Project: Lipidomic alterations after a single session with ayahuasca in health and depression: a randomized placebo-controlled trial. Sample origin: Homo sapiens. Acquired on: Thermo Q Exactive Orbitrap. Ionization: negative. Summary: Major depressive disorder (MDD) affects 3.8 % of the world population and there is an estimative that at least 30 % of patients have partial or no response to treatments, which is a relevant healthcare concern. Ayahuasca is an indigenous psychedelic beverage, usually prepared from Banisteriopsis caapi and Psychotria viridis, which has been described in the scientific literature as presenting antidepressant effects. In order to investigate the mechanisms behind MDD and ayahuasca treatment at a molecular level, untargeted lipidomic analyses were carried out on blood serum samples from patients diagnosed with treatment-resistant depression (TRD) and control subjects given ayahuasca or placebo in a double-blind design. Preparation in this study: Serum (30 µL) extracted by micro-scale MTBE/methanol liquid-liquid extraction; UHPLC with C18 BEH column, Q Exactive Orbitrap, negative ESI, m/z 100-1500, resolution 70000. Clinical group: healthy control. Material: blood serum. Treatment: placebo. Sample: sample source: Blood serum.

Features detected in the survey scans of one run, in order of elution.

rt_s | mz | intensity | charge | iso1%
33 | 452.072 | 1.2e5 | - | -
33 | 550.860 | 1.1e5 | - | -
33 | 808.645 | 7.7e4 | - | -
34 | 307.993 | 3.2e5 | - | -
34 | 451.875 | 2.8e5 | - | -
34 | 385.970 | 2.3e5 | - | -
34 | 172.950 | 1.1e5 | - | -
34 | 294.942 | 1.1e5 | - | -
34 | 434.954 | 7.7e4 | - | -
35 | 512.838 | 1.4e5 | - | -
35 | 316.926 | 1.4e5 | - | -
35 | 546.259 | 1.9e5 | 1 | 40
35 | 125.900 | 1.6e5 | - | -
35 | 332.884 | 1.3e5 | - | -
36 | 130.992 | 2.8e5 | - | -
36 | 190.895 | 2.2e5 | - | -
36 | 458.010 | 1.5e5 | - | -
36 | 390.312 | 8.6e4 | - | -
37 | 141.011 | 1.3e5 | - | -
38 | 433.955 | 2.3e5 | - | -
38 | 165.041 | 7.6e4 | - | -
39 | 357.975 | 8.1e4 | - | -
39 | 297.008 | 7.9e4 | - | -
39 | 379.055 | 7.6e4 | - | -
39 | 249.149 | 7.5e4 | - | -
39 | 140.972 | 7.4e4 | - | -
39 | 396.877 | 7.3e4 | - | -
40 | 376.891 | 1.3e5 | - | -
40 | 336.910 | 1.1e5 | - | -
40 | 654.808 | 9.3e4 | - | -
40 | 617.737 | 3.1e5 | 2 | 68
40 | 238.077 | 1.8e5 | - | -
40 | 534.821 | 1.1e5 | - | -
40 | 661.252 | 8.5e4 | - | -
40 | 697.269 | 7.7e4 | - | -
41 | 224.062 | 3.5e5 | 2 | 24
41 | 543.284 | 8.5e4 | - | -
42 | 209.969 | 4.6e5 | - | -
42 | 141.011 | 1.8e5 | - | -
42 | 474.854 | 1.5e5 | - | -
42 | 336.964 | 1.5e5 | - | -
42 | 255.960 | 1.4e5 | - | -
42 | 194.940 | 1.1e5 | - | -
42 | 314.873 | 1.0e5 | - | -
43 | 396.931 | 2.7e5 | - | -
43 | 414.887 | 2.5e5 | - | -
43 | 148.970 | 1.5e5 | - | -
43 | 125.900 | 1.4e5 | - | -
43 | 276.943 | 1.2e5 | - | -
43 | 256.958 | 1.1e5 | - | -
43 | 143.991 | 9.7e4 | - | -
43 | 418.913 | 9.1e4 | - | -
43 | 254.623 | 8.3e4 | - | -
43 | 147.963 | 8.0e4 | - | -
43 | 171.981 | 4.0e5 | - | -
44 | 165.005 | 3.6e5 | - | -
45 | 230.012 | 2.3e5 | - | -
45 | 194.956 | 1.9e5 | - | -
45 | 297.000 | 1.3e5 | - | -
45 | 184.927 | 1.2e5 | - | -
45 | 113.061 | 1.1e5 | - | -
45 | 155.108 | 1.0e5 | - | -
45 | 141.092 | 9.8e4 | - | -
45 | 259.155 | 9.8e4 | - | -
45 | 490.957 | 9.6e4 | - | -
45 | 301.166 | 8.3e4 | - | -
45 | 181.000 | 4.2e5 | - | -
45 | 326.759 | 3.7e5 | - | -
45 | 444.674 | 2.7e5 | - | -
45 | 155.911 | 2.5e5 | - | -
45 | 133.014 | 2.4e5 | - | -
45 | 279.918 | 2.3e5 | - | -
45 | 141.011 | 2.3e5 | - | -
45 | 251.981 | 2.2e5 | - | -
45 | 254.982 | 2.2e5 | - | -
45 | 182.930 | 2.2e5 | - | -
45 | 133.992 | 2.0e5 | - | -
45 | 174.041 | 1.9e5 | - | -
45 | 183.016 | 1.9e5 | - | -
45 | 168.914 | 1.8e5 | - | -
45 | 157.908 | 1.8e5 | - | -
45 | 144.962 | 1.8e5 | - | -
45 | 259.082 | 1.7e5 | - | -
45 | 245.066 | 1.7e5 | - | -
45 | 189.077 | 1.7e5 | - | -
45 | 243.124 | 1.6e5 | - | -
45 | 330.919 | 1.6e5 | - | -
45 | 312.908 | 1.6e5 | - | -
45 | 139.007 | 1.6e5 | - | -
45 | 107.050 | 1.4e5 | - | -
45 | 255.088 | 1.4e5 | - | -
45 | 247.082 | 1.3e5 | - | -
45 | 215.056 | 1.3e5 | - | -
45 | 360.972 | 1.3e5 | - | -
45 | 140.986 | 1.2e5 | - | -
45 | 241.072 | 1.2e5 | - | -
45 | 185.044 | 1.1e5 | - | -
45 | 156.916 | 1.1e5 | - | -
45 | 231.124 | 1.0e5 | - | -
45 | 253.978 | 9.8e4 | - | -
